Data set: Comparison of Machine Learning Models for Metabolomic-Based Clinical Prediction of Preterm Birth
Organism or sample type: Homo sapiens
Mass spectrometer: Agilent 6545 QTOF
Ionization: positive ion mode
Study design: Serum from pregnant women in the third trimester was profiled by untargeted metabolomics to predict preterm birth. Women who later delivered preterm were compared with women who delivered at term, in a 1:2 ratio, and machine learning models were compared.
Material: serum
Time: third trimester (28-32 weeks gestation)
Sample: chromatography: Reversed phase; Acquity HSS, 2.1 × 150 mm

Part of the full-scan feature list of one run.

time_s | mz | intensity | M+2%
245 | 182.078 | 1.2e4 | -
246 | 388.220 | 8.4e4 | -
246 | 211.094 | 1.6e4 | -
246 | 213.110 | 6.6e4 | -
246 | 209.078 | 6.5e3 | -
247 | 638.351 | 4.3e4 | -
247 | 541.298 | 7.3e3 | 8
247 | 171.099 | 2.9e4 | -
247 | 319.171 | 1.1e4 | -
247 | 317.206 | 2.2e4 | -
248 | 265.120 | 1.0e4 | -
249 | 193.084 | 1.9e4 | -
249 | 393.208 | 1.3e4 | -
250 | 245.186 | 5.4e3 | -
251 | 388.220 | 1.9e5 | 1
251 | 366.237 | 8.5e3 | -
251 | 287.099 | 7.5e3 | -
253 | 215.126 | 3.0e5 | 1
254 | 596.340 | 2.5e4 | -
254 | 239.125 | 2.7e4 | -
254 | 269.135 | 6.7e3 | -
255 | 749.420 | 3.9e4 | 7
255 | 767.429 | 9.7e3 | 8
255 | 652.366 | 7.0e3 | -
255 | 277.095 | 6.2e3 | -
255 | 402.234 | 5.9e3 | -
257 | 203.139 | 1.8e4 | -
257 | 223.143 | 5.2e3 | -
257 | 289.161 | 2.2e4 | -
258 | 245.135 | 5.6e3 | -
258 | 191.067 | 6.2e3 | -
259 | 596.340 | 2.9e4 | 4
259 | 237.109 | 1.5e4 | -
259 | 175.034 | 6.1e3 | -
259 | 363.197 | 5.8e3 | -
260 | 861.491 | 8.7e3 | -
260 | 437.234 | 8.6e3 | 6
260 | 878.498 | 7.0e3 | 9
261 | 251.125 | 1.1e4 | -
261 | 860.488 | 2.3e4 | -
261 | 156.081 | 1.4e4 | -
262 | 154.086 | 4.8e3 | -
263 | 241.104 | 5.0e3 | -
263 | 763.434 | 5.9e3 | -
265 | 499.288 | 1.0e5 | 2
266 | 402.235 | 7.2e3 | -
268 | 707.409 | 2.1e4 | 6
268 | 971.556 | 1.1e4 | -
268 | 455.261 | 4.8e3 | -
269 | 481.260 | 5.9e3 | -
270 | 245.136 | 1.3e5 | 1
271 | 333.187 | 1.9e4 | -
271 | 197.078 | 1.6e4 | -
271 | 279.170 | 4.0e4 | 1
272 | 818.477 | 1.3e4 | 8
272 | 259.151 | 1.2e4 | -
273 | 199.094 | 1.6e4 | -
273 | 513.303 | 7.7e3 | 5
274 | 235.094 | 1.5e4 | -
274 | 210.110 | 8.1e3 | -
275 | 610.357 | 1.5e5 | 3
275 | 218.175 | 1.1e4 | -
276 | 239.125 | 6.2e3 | -
278 | 209.078 | 1.5e4 | -
278 | 177.100 | 3.6e5 | -
278 | 155.118 | 1.7e4 | -
278 | 929.545 | 5.3e3 | 15
278 | 249.109 | 6.4e3 | -
281 | 183.062 | 8.2e3 | -
281 | 377.213 | 1.1e4 | 3
282 | 721.425 | 7.4e4 | 5
282 | 269.099 | 1.8e4 | -
282 | 471.195 | 1.8e4 | 26
282 | 229.106 | 5.2e3 | -
283 | 397.159 | 6.8e3 | 26
283 | 313.155 | 7.2e5 | 1
283 | 120.080 | 2.7e4 | -
283 | 335.135 | 9.0e3 | -
285 | 303.177 | 1.2e4 | -
285 | 624.371 | 7.5e3 | 8
286 | 832.493 | 4.3e4 | 7
286 | 735.438 | 6.4e3 | -
288 | 253.104 | 4.9e3 | -
291 | 421.239 | 6.5e3 | -
291 | 241.105 | 5.1e4 | -
291 | 194.115 | 1.3e4 | -
292 | 943.561 | 2.2e4 | 9
292 | 225.073 | 1.7e4 | -
293 | 116.107 | 8.8e3 | -
294 | 153.055 | 6.5e3 | -
296 | 347.203 | 1.6e4 | 2
301 | 271.114 | 6.8e3 | -
303 | 193.083 | 9.1e3 | -
303 | 239.089 | 1.3e4 | -
304 | 205.083 | 5.0e3 | -
305 | 391.229 | 1.6e4 | 2
305 | 271.151 | 6.7e3 | -
306 | 241.105 | 4.5e4 | 1
306 | 128.107 | 7.9e4 | -
307 | 273.167 | 1.2e5 | 1
312 | 313.125 | 5.9e3 | -
313 | 142.123 | 4.7e4 | -
313 | 435.255 | 1.0e4 | 3
314 | 207.099 | 7.0e3 | -
314 | 271.114 | 6.8e3 | -
315 | 229.141 | 3.3e5 | 1
315 | 239.089 | 7.5e4 | -
318 | 297.130 | 1.2e4 | -
321 | 479.281 | 6.9e3 | -
322 | 207.099 | 5.2e3 | -
323 | 325.125 | 9.5e3 | -
323 | 227.125 | 5.6e3 | -
323 | 361.218 | 1.0e4 | -
326 | 638.723 | 7.6e3 | -
326 | 619.750 | 7.5e3 | -
328 | 185.115 | 3.0e5 | -
329 | 193.083 | 1.3e4 | -
330 | 405.245 | 1.2e4 | 3
331 | 313.162 | 1.5e5 | 1
331 | 211.094 | 1.8e4 | -
331 | 227.059 | 9.2e3 | -
331 | 273.169 | 7.9e3 | -
331 | 171.102 | 7.2e3 | -
331 | 208.085 | 1.6e4 | -
331 | 415.163 | 1.6e4 | -
331 | 233.075 | 1.5e4 | -
331 | 421.179 | 1.2e4 | -
331 | 134.546 | 9.5e3 | -
331 | 603.267 | 8.9e3 | 5
332 | 215.128 | 5.6e3 | -
333 | 255.121 | 3.3e5 | -
335 | 269.135 | 1.0e4 | -
335 | 241.068 | 6.3e3 | -
336 | 257.136 | 1.0e5 | 1
337 | 449.271 | 1.1e4 | -
337 | 311.146 | 6.7e3 | -
339 | 195.099 | 1.8e4 | -
339 | 173.117 | 6.5e3 | -
340 | 275.101 | 1.8e4 | -
341 | 251.138 | 5.6e3 | -
342 | 220.131 | 5.8e3 | -
343 | 493.297 | 8.9e3 | -
344 | 229.141 | 1.4e5 | 1
344 | 179.104 | 8.0e3 | -
344 | 333.143 | 4.9e3 | -
346 | 285.167 | 5.2e4 | 1
347 | 255.120 | 1.2e4 | -
347 | 205.060 | 5.2e4 | -
347 | 195.099 | 5.2e3 | -
347 | 183.078 | 5.2e3 | -
348 | 331.208 | 1.3e4 | -
349 | 537.323 | 6.0e3 | -
351 | 311.146 | 1.2e4 | 4
351 | 210.102 | 6.9e4 | -
351 | 305.161 | 3.9e4 | -
351 | 213.110 | 3.0e4 | -
351 | 275.079 | 1.8e4 | -
351 | 173.117 | 1.4e4 | -
351 | 465.199 | 1.3e4 | 3
352 | 135.554 | 1.2e4 | -
352 | 131.001 | 7.6e3 | -
355 | 130.123 | 2.0e4 | -
355 | 171.149 | 2.5e4 | -
355 | 193.131 | 1.6e4 | -
357 | 179.104 | 5.2e3 | -
357 | 273.166 | 4.8e3 | -
357 | 199.130 | 1.7e4 | -
358 | 233.079 | 1.2e5 | 1
359 | 419.260 | 7.3e3 | -
364 | 213.110 | 4.4e4 | 1
364 | 203.104 | 6.8e3 | -
364 | 463.286 | 8.3e3 | -
365 | 199.131 | 1.4e5 | -
365 | 269.136 | 2.5e5 | -
365 | 309.130 | 1.5e4 | -
365 | 207.099 | 5.9e3 | -
366 | 229.143 | 1.7e4 | -
367 | 369.150 | 5.5e3 | -
368 | 507.312 | 8.1e3 | 4
370 | 225.109 | 7.3e3 | -
371 | 213.110 | 6.8e4 | -
372 | 551.338 | 7.4e3 | 4
373 | 211.094 | 5.8e3 | -
376 | 121.051 | 2.1e4 | -
376 | 595.365 | 5.2e3 | 6
378 | 197.078 | 1.0e4 | -
380 | 281.135 | 5.5e3 | -
386 | 337.161 | 1.1e4 | -
387 | 180.102 | 2.2e4 | -
387 | 315.177 | 1.4e4 | -
387 | 369.150 | 6.4e3 | -
388 | 191.104 | 8.2e3 | -
390 | 367.135 | 4.9e3 | -
395 | 227.104 | 6.7e3 | -
396 | 194.118 | 7.7e4 | -
396 | 148.112 | 6.3e3 | -
397 | 224.127 | 4.9e3 | -
397 | 255.156 | 1.0e4 | -
397 | 193.120 | 8.6e3 | -
397 | 261.169 | 5.5e3 | -
